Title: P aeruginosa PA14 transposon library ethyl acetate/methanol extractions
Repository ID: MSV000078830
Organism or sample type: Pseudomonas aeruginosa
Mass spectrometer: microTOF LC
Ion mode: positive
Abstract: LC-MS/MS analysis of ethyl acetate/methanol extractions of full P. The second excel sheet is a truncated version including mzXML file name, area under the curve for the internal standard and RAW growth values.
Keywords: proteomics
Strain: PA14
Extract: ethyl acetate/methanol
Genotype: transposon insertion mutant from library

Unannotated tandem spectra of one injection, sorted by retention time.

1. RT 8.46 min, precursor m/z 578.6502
vs (60-100%): m/z 326.3808, 298.3489
s (25-60%): m/z 535.4328, 525.3625, 575.4653, 576.4554, 258.8969, 296.3230, 314.2406
m (5-25%): m/z 299.3260, 362.1540, 392.9879, 536.4362, 327.3663, 555.4243, 255.1568, 534.3861

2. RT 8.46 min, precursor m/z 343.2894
vs (60-100%): m/z 240.2323
m (5-25%): m/z 241.2362, 183.1672, 95.0863, 168.0013, 188.0737, 254.2514
w (0-5%): m/z 271.8969, 107.9699, 158.0571, 202.0936, 240.0830

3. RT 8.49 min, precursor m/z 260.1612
vs (60-100%): m/z 260.1642
m (5-25%): m/z 175.0594, 188.0688, 176.0656, 146.0566, 147.0665, 258.1433, 162.0565
w (0-5%): m/z 191.0572, 202.0932, 229.1483, 118.0638, 177.0677, 148.0744, 161.0519, 184.0738, 192.0983, 200.1046, 173.0785, 190.0805, 186.0556, 120.0389

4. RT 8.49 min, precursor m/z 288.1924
vs (60-100%): m/z 288.1932, 286.1779
s (25-60%): m/z 175.0611, 186.0539
m (5-25%): m/z 147.0670, 146.0585, 187.0575, 189.0788, 188.0718, 174.0526, 176.0635
w (0-5%): m/z 158.0552, 162.0579, 200.0731, 159.0708, 228.0978, 116.0501, 120.0739, 134.0580, 160.0665, 194.9980, 202.0841

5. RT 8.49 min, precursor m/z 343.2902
vs (60-100%): m/z 240.2299
m (5-25%): m/z 241.2357, 183.1767, 85.0954
w (0-5%): m/z 171.9400, 146.0492, 165.1546, 240.1072

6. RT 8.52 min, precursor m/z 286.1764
vs (60-100%): m/z 186.0550, 175.0614
s (25-60%): m/z 188.0715, 202.0847
m (5-25%): m/z 158.0572, 176.0669, 174.9963, 147.1172, 160.0601, 249.7792, 146.0522, 226.0430, 236.7370, 155.0109, 174.0027, 172.0826, 174.0613, 190.0899, 190.9081, 159.1329, 187.0643, 201.0889

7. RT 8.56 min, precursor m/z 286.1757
vs (60-100%): m/z 175.0621, 186.0552
s (25-60%): m/z 146.0591
m (5-25%): m/z 187.0572, 188.0688, 181.1029, 130.0591, 147.0770, 202.0847, 199.1056, 163.0647, 183.0640, 148.0668, 161.0524, 284.3228, 173.0791, 176.0642, 145.0499, 215.1004, 284.2046, 226.1005, 201.0802

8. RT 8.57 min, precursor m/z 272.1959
vs (60-100%): m/z 272.1978
m (5-25%): m/z 270.1851, 172.0742, 185.0864, 184.0715, 159.0686, 188.0692, 208.9009, 173.0829, 147.0605
w (0-5%): m/z 186.0949

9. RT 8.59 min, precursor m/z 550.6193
vs (60-100%): m/z 550.6246
m (5-25%): m/z 298.3470
w (0-5%): m/z 299.3480, 296.3307, 95.0179, 185.0872, 332.8932, 210.9970, 342.9345, 410.0764, 130.1606, 545.9555, 547.6398

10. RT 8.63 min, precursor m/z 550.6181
vs (60-100%): m/z 550.6262
s (25-60%): m/z 298.3461
w (0-5%): m/z 299.3484, 339.2264, 298.0369, 296.3420, 410.2313, 160.9631, 452.9504, 115.9610, 166.9618, 184.9485, 450.8908, 324.8481, 95.0117, 471.2141, 376.9057, 440.9038, 409.8957

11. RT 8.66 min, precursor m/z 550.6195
vs (60-100%): m/z 550.6250
m (5-25%): m/z 298.3464, 470.3983, 115.9542
w (0-5%): m/z 434.1841, 264.8381, 388.3138, 424.9629, 288.1939, 547.4014, 250.9386, 418.3009, 471.3388, 299.3456, 460.6888, 323.9412, 442.1764, 449.9504, 232.9272, 296.3228, 297.0804

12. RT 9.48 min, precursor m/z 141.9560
vs (60-100%): m/z 88.0203, 141.9590, 96.0069, 97.0257
s (25-60%): m/z 87.0033, 130.0063, 131.9805, 79.0180, 120.0394, 133.9789, 130.1580
m (5-25%): m/z 106.0253, 125.9901, 77.9944, 113.9622, 114.0902
